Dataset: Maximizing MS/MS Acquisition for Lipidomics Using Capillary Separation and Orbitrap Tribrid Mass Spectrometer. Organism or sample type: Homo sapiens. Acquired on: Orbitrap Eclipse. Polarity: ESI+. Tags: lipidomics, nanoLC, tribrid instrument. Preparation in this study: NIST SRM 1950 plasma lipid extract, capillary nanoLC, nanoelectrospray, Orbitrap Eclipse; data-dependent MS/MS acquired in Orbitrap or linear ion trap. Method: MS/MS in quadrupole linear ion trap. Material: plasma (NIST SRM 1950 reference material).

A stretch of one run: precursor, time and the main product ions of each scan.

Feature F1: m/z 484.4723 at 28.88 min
57.003 177
67.002 969
71.080 92
85.074 566
89.002 40
95.073 317
101.094 164
113.057 999
131.081 429
133.032 39
193.224 45
202.077 94
284.264 87
334.841 89
335.766 40
340.226 45
356.418 83
356.777 76
358.663 38
372.755 155
380.106 38
384.283 37
384.808 52
387.005 34
400.021 37
400.678 119
400.986 134
431.305 123

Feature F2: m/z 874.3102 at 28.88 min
86.077 48
104.093 22
184.021 999
184.982 40
314.359 112
315.357 405
693.591 27

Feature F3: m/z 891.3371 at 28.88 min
85.923 301
104.142 236
184.136 291
185.164 84
212.841 129
264.237 96
283.876 487
314.379 283
315.367 999
316.170 575
354.916 136
355.348 97
454.285 89
506.091 85
528.442 94
603.461 90
625.538 305
674.607 92
708.696 86
749.515 242
798.407 100
808.550 519
809.073 122
817.127 155
835.652 184
875.398 144
875.952 151
876.319 282

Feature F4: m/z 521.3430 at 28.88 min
68.956 24
81.085 57
86.039 40
102.904 25
104.111 504
105.056 118
149.055 33
149.965 22
150.917 32
184.030 999
185.100 295
202.218 28
215.221 25
223.144 31
233.276 38
243.131 26
264.104 35
265.166 89
281.275 22
298.969 55
299.368 28
300.052 20
300.920 27
417.038 28
465.509 43
485.302 29
503.444 242
503.970 28

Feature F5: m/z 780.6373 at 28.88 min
86.109 130
146.978 278
184.031 999
262.327 51
264.238 32
388.299 20
465.241 29
575.512 220
597.571 646
721.548 310

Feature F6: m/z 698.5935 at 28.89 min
95.104 484
149.062 539
166.996 606
184.182 411
221.049 595
222.047 490
224.953 821
225.959 225
238.959 762
240.074 435
295.121 666
296.054 251
298.868 312
299.339 480
300.013 355
370.007 307
370.382 252
425.388 731
426.125 805
426.494 475
429.201 329
453.214 665
453.860 321
454.424 999
523.406 324
524.426 589
538.362 255
663.633 206

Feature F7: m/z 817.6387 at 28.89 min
86.088 45
124.976 20
184.034 999
185.059 361
186.096 244
187.040 32

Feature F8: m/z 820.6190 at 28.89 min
86.042 77
124.965 23
147.008 34
184.081 999
615.544 36
637.557 97
761.641 164

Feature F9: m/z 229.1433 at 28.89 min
54.948 95
56.975 54
66.955 24
69.029 217
70.990 21
73.013 29
83.062 61
88.008 78
95.132 74
99.069 22
100.077 999
105.040 23
108.040 62
109.060 23
114.084 138
115.137 104
123.077 26
142.083 37
147.104 23
150.899 50
159.085 24
183.198 31
187.062 23
211.084 28

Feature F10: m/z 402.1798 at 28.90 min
54.978 61
73.059 39
99.034 999
100.051 319
128.953 56
149.026 57
149.993 76
166.989 94
167.959 66
171.127 189
185.169 64
220.992 136
222.033 233
225.006 242
225.988 425
226.923 61
238.729 46
239.149 202
240.012 267
255.048 119
269.086 43
271.063 52
295.014 86
296.133 270
299.195 81
299.888 119
314.215 114
337.217 47

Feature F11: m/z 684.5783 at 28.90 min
66.936 91
70.996 65
72.944 44
81.024 104
85.051 60
91.042 57
95.100 123
149.039 66
183.879 69
221.156 52
225.204 69
264.169 108
282.245 174
300.179 131
340.965 82
354.941 85
355.337 73
359.085 235
397.241 160
411.324 449
425.346 519
439.362 87
509.591 47
537.484 999
537.922 82
569.472 144
648.702 90
666.702 276

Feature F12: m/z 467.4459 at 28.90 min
67.007 825
68.065 154
71.029 235
85.008 657
86.008 135
88.041 111
89.097 285
94.937 422
104.135 234
113.034 999
114.119 168
131.005 840
132.097 154
133.081 106
142.083 292
184.168 577
283.057 278
311.222 148
328.376 274
356.776 388
357.164 152
368.242 526
370.063 105
371.029 139
384.416 378
384.799 354
398.741 266
426.962 141

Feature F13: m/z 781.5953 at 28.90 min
70.985 20
86.123 176
146.956 256
184.052 914
185.052 109
263.283 20
264.243 25
575.503 23
576.589 164
597.567 60
598.566 999
721.544 26
722.601 688

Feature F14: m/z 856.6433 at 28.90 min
86.036 105
146.979 79
184.044 999
186.138 33
454.276 21
504.365 22
642.689 23
651.685 54
673.617 420
797.496 222
797.938 22

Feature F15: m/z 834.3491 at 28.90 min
86.069 115
146.935 72
184.102 901
314.338 21
611.653 22
629.645 30
650.659 126
651.677 999
774.592 42
775.665 553

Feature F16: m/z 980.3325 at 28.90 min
148.967 128
183.975 213
237.784 95
281.969 95
284.803 197
285.108 170
296.313 112
299.096 417
299.955 305
301.176 233
354.998 999
355.861 258
356.201 456
357.082 498
357.766 97
358.942 717
359.328 141
359.897 357
360.963 648
418.960 97
428.994 171
429.328 109
430.101 92
431.251 238
461.235 107
464.037 145
615.386 136
921.428 140

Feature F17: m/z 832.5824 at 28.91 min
86.113 160
146.906 174
184.047 999
341.311 52
489.224 26
627.612 108
649.544 973
650.146 34
773.586 390

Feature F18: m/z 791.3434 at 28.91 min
86.088 44
184.134 999
185.013 96
186.067 55
314.236 259
315.266 411
609.554 24
651.568 32
733.526 32
775.327 120

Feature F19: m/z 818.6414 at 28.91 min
86.023 74
146.948 33
184.030 999
185.001 144
186.032 135
187.069 24
613.704 20
635.545 121
759.531 165

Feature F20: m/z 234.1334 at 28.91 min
52.929 36
54.971 104
56.991 88
58.981 66
69.920 29
70.886 74
83.014 139
89.028 118
98.961 52
101.084 76
111.026 576
118.964 29
127.052 46
129.005 40
139.140 29
147.050 120
149.953 35
155.024 560
160.072 33
173.095 865
176.084 32
177.066 34
187.964 38
198.776 57
199.095 51
206.157 118
216.123 46
217.115 999

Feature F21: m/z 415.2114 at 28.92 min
73.104 33
74.046 44
85.030 34
91.033 62
99.014 45
101.013 24
101.977 31
120.108 999
123.098 37
129.032 56
133.038 43
135.982 33
147.044 37
150.996 48
159.955 22
177.053 23
195.007 22
202.101 66
202.978 24
204.956 53
216.161 47
254.968 43
278.046 28
332.286 23
334.920 23
344.769 38
345.073 52
345.923 124

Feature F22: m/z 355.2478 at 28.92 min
57.013 203
67.097 39
68.984 33
70.994 58
72.977 656
75.069 41
84.998 48
91.058 653
95.102 49
97.089 36
113.062 38
121.121 33
123.031 46
146.981 43
149.068 81
165.048 44
175.165 33
196.917 33
221.119 36
231.233 36
249.076 85
267.058 140
268.984 140
277.022 94
284.161 50
285.052 999
302.966 32
337.195 33

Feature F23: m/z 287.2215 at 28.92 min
54.907 240
56.968 168
69.017 839
81.071 153
85.053 164
95.067 235
99.108 999
109.005 155
111.077 564
117.094 155
124.932 175
133.146 151
135.067 174
137.078 132
143.022 154
147.045 132
148.972 182
160.957 139
162.982 325
171.149 160
175.099 247
199.173 229
203.049 124
213.215 135
227.147 193
229.257 163
245.270 138
269.045 289

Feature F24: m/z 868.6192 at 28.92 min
104.071 49
124.905 35
147.007 24
184.049 999
185.063 289
186.102 99
235.976 23
278.979 20
335.296 37
447.277 24
511.261 33
548.773 21
571.083 23
630.279 37
630.591 38
631.298 22
632.530 51
685.585 200
809.589 132
810.556 21
817.175 22

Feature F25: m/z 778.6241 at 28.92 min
69.016 29
79.032 32
81.095 62
91.037 44
93.039 61
95.104 61
97.117 28
105.075 42
107.127 32
109.034 25
119.059 40
121.046 41
131.136 29
133.058 31
135.082 30
145.063 26
146.989 45
149.079 22
184.118 240
185.106 70
307.306 58
387.316 999
392.357 308
595.557 25
637.670 33

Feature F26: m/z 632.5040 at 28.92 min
67.002 22
70.979 23
80.959 27
83.042 40
85.014 26
95.090 43
109.135 31
123.040 34
137.084 28
147.092 22
165.121 51
227.207 105
265.259 22
279.131 286
282.234 163
283.229 999
283.834 28
335.148 284
338.245 176
339.256 299
391.083 58
391.416 82
394.298 52
395.181 47
447.270 255
466.735 27
503.338 35
614.689 33

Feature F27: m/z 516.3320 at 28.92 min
85.078 152
86.079 166
88.096 223
90.055 137
95.065 166
100.034 109
101.043 225
111.105 111
119.153 641
127.062 136
135.111 370
136.897 203
145.137 110
181.914 103
293.127 108
327.241 768
330.757 183
354.075 118
355.304 999
399.356 184
403.230 151
404.193 343
427.186 149
459.399 108
460.492 119
480.382 156
498.687 104
499.339 303

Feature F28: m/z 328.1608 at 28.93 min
57.018 47
71.020 28
72.969 49
80.982 25
91.086 86
95.073 23
99.014 272
109.027 37
111.093 49
125.064 54
136.966 37
149.057 36
154.150 24
165.132 30
174.918 38
221.104 599
223.199 23
224.971 253
226.151 32
226.808 60
233.255 48
234.002 64
239.092 999
251.061 24
275.265 31
292.177 31
310.141 72
311.157 25

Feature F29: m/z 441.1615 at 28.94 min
54.895 31
56.946 30
71.038 40
81.039 24
83.039 27
95.081 88
97.095 50
99.056 999
109.021 32
111.113 48
121.061 46
152.933 25
158.970 135
181.096 54
265.115 52
315.087 28
328.175 28
329.020 42
352.083 423
356.439 22
356.783 30
365.876 24
371.120 24
381.317 95
384.039 24
385.239 95
398.666 25
423.378 29

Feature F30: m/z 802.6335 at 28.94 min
71.026 22
86.116 144
146.982 165
183.996 497
185.056 103
186.043 32
313.235 33
387.356 24
489.188 23
495.302 55
551.329 31
599.439 85
607.521 49
621.170 30
621.581 999
745.538 339
